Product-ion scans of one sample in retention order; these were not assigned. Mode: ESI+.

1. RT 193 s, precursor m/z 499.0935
243.0274:100 261.0375:49 244.0299:15 262.0394:7

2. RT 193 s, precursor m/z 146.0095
123.9922:100 116.0051:29 125.0122:20 134.9211:17 124.9875:17 146.0083:15 119.0348:14 128.0406:12 130.0092:12 133.0323:10

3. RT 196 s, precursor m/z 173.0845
155.0709:100 109.0646:30 137.0599:29 156.0741:12 95.0492:10 85.0648:6 127.0757:4 113.0597:4 81.0698:4 173.0806:3

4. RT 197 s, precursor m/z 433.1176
243.0271:100 261.0373:54 244.0290:13 262.0414:5

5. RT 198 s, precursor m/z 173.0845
155.0708:100 137.0598:26 109.0647:25 156.0737:12 95.0490:9 85.0649:5 127.0750:4 173.0806:4 81.0706:4 113.0596:3

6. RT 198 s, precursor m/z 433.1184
243.0267:100 261.0371:61 244.0302:14 262.0404:7 195.0601:2

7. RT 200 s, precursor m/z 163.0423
163.0393:100 133.0284:12 135.0441:12 105.0335:4 120.0209:3 92.0265:3 134.0328:1 107.0481:1 161.0337:1 103.0163:1

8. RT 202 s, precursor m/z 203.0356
203.0323:100 162.9732:18 163.0393:4 180.9890:4 198.9918:2 201.0759:2 178.9635:2 200.9735:2 184.1364:1 167.1068:1

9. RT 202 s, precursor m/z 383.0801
203.0323:100 204.0348:10 203.0662:10 221.0420:3

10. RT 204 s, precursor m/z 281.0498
101.0030:100 203.0326:94 229.1212:35 183.1161:27 163.0393:23 201.1280:22 143.0850:12 204.0339:12 157.1027:10 173.1297:8

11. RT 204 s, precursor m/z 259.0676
163.0391:100 181.0504:35 79.0211:24 164.0413:7 243.0279:5 209.0276:4 255.0158:3 182.0535:3 178.9456:3 237.0094:3

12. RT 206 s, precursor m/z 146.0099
123.9931:100 116.0048:49 114.9869:24 146.0082:22 122.0202:18 106.9993:17 125.0092:15 117.0018:10 119.0484:10 134.9189:8

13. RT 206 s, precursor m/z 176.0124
146.0072:100 116.0053:73 125.0098:38 137.0024:19 147.0065:16 106.9998:12 101.0024:12 117.0034:9 119.0492:7 158.0036:7

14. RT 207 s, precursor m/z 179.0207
101.0032:100 163.0394:56 102.9990:5 163.0739:5 102.0045:4 119.0501:3 147.0053:3 116.0062:2

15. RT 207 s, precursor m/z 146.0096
123.9913:100 116.0061:59 125.0103:32 122.0177:26 124.9899:22 130.0098:20 137.0003:13 117.0040:12 146.0114:11 104.0087:10

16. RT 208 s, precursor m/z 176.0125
116.0047:100 146.0072:98 125.0108:41 137.0010:26 106.9984:18 147.0044:14 97.9938:6 101.0030:5 138.9949:5 117.0022:5

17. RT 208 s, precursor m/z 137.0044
116.0054:100 125.0111:49 79.0214:34 107.0005:19 123.9916:6 95.0120:4 126.0108:4 118.0036:4 116.9961:3 97.9929:3

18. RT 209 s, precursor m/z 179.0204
101.0031:100 163.0394:19 102.9985:4 162.9742:4 119.0498:4 102.0049:4 163.0751:3 148.0041:2 116.0052:2

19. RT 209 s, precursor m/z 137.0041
116.0042:100 125.0105:67 79.0212:30 107.0010:17 135.0455:6 95.0080:4 110.0693:4 97.9943:4 104.0148:3 116.9726:3

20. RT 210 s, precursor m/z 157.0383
79.0216:100 116.0054:12 146.0076:11 81.0176:7 125.0098:6 80.0225:4 137.0000:3 106.9944:3

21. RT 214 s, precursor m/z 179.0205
101.0031:100 135.0438:20 177.0549:16 163.0396:13 119.0501:5 162.9715:4 149.0585:4 159.0433:3 145.0330:3 136.0458:2

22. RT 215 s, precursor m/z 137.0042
135.0447:100 116.0050:36 125.0092:15 79.0215:11 106.9996:3 105.0340:3 97.9954:2 79.0542:2

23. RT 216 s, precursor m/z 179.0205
101.0030:100 135.0438:50 177.0547:34 163.0387:16 159.0434:15 145.0312:10 102.9995:6 149.0585:5 119.0482:5 160.0500:4

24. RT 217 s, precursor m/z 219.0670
178.9481:100 196.9569:35 217.1011:27 134.9557:24 159.0075:20 79.0210:16 159.0265:15 197.0305:13 132.9607:13 147.0418:12

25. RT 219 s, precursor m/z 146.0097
123.9911:100 116.0054:81 122.0185:31 125.0088:30 114.9850:27 124.9931:23 119.0505:20 146.0079:17 134.9182:14 130.0072:11

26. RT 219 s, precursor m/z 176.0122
116.0050:100 146.0076:70 125.0107:53 137.0014:24 159.0440:23 106.9976:21 147.0040:14 119.0488:7 126.0101:6 117.0023:6

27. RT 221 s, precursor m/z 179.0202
101.0032:100 163.0393:12 119.0480:4 102.9990:4 102.0051:4 177.0540:4 162.9729:4 117.0033:2 159.0430:2 126.0070:2

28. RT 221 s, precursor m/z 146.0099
123.9913:100 116.0047:34 114.9858:24 146.0064:20 104.0099:20 122.0185:20 130.0077:19 119.0483:19 124.9893:19 125.0107:17

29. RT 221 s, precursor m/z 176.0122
146.0073:100 116.0048:91 125.0114:46 137.0016:23 147.0068:22 106.9986:15 119.0492:12 117.0038:10 126.0087:6 101.0048:5

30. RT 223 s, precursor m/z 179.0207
101.0029:100 163.0390:18 156.0072:5 102.9994:5 162.9742:4 102.0041:4 147.0061:3 119.0517:3 117.0058:2

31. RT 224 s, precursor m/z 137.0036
116.0053:100 125.0101:47 79.0213:29 107.0000:15 97.9938:6 123.9916:6 117.0022:6 126.0084:6 114.9717:4 135.0455:3

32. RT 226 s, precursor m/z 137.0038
116.0053:100 125.0097:38 79.0209:21 106.9985:15 108.9941:6 117.0042:5 97.9918:3 114.9852:2 129.0061:2 114.9711:2

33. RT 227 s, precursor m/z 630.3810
324.2280:100 86.0964:22 325.2300:21 211.1458:18 183.1501:13 409.2822:7 70.0647:2

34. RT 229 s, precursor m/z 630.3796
324.2285:100 86.0971:18 325.2300:17 211.1449:12 183.1486:10 409.2822:8 326.2329:2

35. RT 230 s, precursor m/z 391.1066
177.0545:100 373.0866:86 197.0424:82 215.0525:81 175.1497:47 193.1591:41 199.0367:25 211.1701:21 229.1834:17 178.0572:16

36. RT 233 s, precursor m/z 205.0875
164.1077:100 165.0941:47 165.1050:42 162.9728:40 180.9866:31 84.9597:22 184.0635:20 127.0382:19 129.0501:19 129.0932:17

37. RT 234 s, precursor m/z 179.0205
101.0032:100 159.0402:18 177.0546:13 163.0387:9 102.9997:6 150.0350:5 119.0505:4 102.0073:3 129.0385:2 145.0251:2

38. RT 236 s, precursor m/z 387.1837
205.0841:100 248.9672:70 230.9607:57 225.1083:52 154.9837:46 308.9762:40 97.0280:39 250.9743:38 232.9913:36 136.9757:34

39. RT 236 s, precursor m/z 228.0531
226.1129:100 159.0407:18 150.0332:11 165.0928:8 212.9954:7 150.9510:5 186.9555:4 180.0381:3 141.0271:3 137.0936:3

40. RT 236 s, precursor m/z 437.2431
225.1102:100 191.0421:24 275.0522:22 347.1003:22 319.0947:21 323.0815:19 273.0667:19 195.0139:16 203.1252:15 241.0746:15

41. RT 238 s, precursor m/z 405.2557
167.1072:100 185.1176:85 143.0707:53 203.1286:48 111.0805:33 125.0601:13 168.1107:11 186.1210:10 121.1009:8 93.0696:7

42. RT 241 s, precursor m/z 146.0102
123.9911:100 116.0038:52 125.0111:30 124.9917:26 130.0078:19 104.0083:18 114.9882:18 122.0165:17 146.0099:13 84.9610:11

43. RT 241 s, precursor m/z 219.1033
178.9455:100 196.9554:97 167.1058:44 217.1032:37 185.1166:35 134.9603:34 150.9491:26 159.0047:19 143.0372:19 201.1130:17

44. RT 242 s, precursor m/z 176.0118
116.0052:100 146.0074:85 125.0110:51 137.0024:35 119.0483:20 117.0036:15 106.9994:15 147.0046:12 101.0021:10 97.9932:9

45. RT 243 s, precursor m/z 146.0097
123.9923:100 122.0183:40 116.0056:37 130.0069:17 125.0094:16 114.9847:13 104.0106:11 146.0072:11 84.9604:11 105.9803:10

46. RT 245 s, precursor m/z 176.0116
116.0051:100 146.0073:79 125.0098:41 137.0018:24 106.9984:17 101.0037:15 117.0031:13 158.0034:11 119.0475:10 97.9946:10

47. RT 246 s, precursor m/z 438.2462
204.1024:100 147.0446:85 292.2025:75 293.2063:15 275.1765:13 205.1050:10 218.1190:9 148.0475:8 119.0498:5 221.1269:4

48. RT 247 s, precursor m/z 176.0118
116.0052:100 146.0074:89 125.0103:42 137.0006:20 147.0039:18 117.0029:16 106.9980:15 119.0500:14 158.0023:14 101.0023:13

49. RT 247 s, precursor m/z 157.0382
79.0216:100 116.0050:11 146.0060:10 80.0244:8 125.0100:7 81.0179:5 106.9954:5

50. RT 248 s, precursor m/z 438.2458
204.1021:100 292.2026:74 147.0437:71 205.1067:16 293.2028:13 373.1765:11 275.1771:11 148.0470:10 218.1196:10 374.1811:6

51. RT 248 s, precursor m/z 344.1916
192.1025:100 175.0739:15 193.1055:13 151.0766:9 313.1466:9 143.0498:3 163.0760:2 165.0897:2

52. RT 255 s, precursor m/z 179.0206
101.0030:100 177.0546:20 163.0393:14 119.0514:6 145.0342:5 102.9984:4 133.0644:4 149.0575:3 160.0434:3 102.0079:3

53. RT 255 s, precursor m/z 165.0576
107.0489:100 165.0555:71 123.0447:70 147.0824:18 137.0594:11 84.9609:11 144.9881:8 163.0758:7 124.0492:6 91.0528:6

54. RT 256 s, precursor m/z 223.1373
167.0708:100 205.0490:17 165.0532:15 141.9596:13 221.1159:13 205.1216:13 146.0604:12 111.0809:11 178.1278:11 107.0471:11

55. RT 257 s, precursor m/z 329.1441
163.0753:100 149.0600:55 123.0433:17 164.0795:16 145.0645:16 121.0642:10 131.0479:6 150.0634:5 201.0944:3 146.0704:2

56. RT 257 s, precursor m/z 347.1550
123.0439:100 149.0603:97 163.0748:38 165.0550:34 131.0494:22 150.0637:11 193.0877:10 207.1012:10 164.0797:7 137.0599:6

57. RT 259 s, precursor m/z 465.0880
303.0522:100 305.0639:62 387.1296:10 117.0602:9 304.0537:8 175.0757:8 176.9984:8 389.1867:8 165.0624:7 448.1493:7

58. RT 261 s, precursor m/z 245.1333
186.9284:100 168.9148:78 166.9952:49 193.1234:48 120.0782:32 154.0722:26 180.9834:25 191.0741:25 184.9290:24 210.9986:23

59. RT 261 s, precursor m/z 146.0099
123.9916:100 116.0054:52 122.0189:44 130.0186:43 146.0100:23 84.9606:16 125.0109:15 114.9871:14 104.0086:13 134.9152:9

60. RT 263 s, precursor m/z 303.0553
287.1371:100 159.0921:58 144.0800:24 132.0847:18 223.9442:18 153.0219:15 130.0643:14 137.0577:13 170.0610:12 279.0728:12

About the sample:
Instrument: Maxis II HD Bruker q-TOF
Study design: A spectral library dataset of NIH natural products plate 15 acquired with different MS/MS precursor filtering (isolation) windows from 0.5 to 10 Da. The design tests how window width affects acquisition; blanks are included.
Method: filtering window 4 Da
Material: NIH natural products library plate 15
Study: Filtering window from 0.5 to 10 Da - NIH natural products plate 15
Tags: Spectral libraries, Filtering windows, NIH
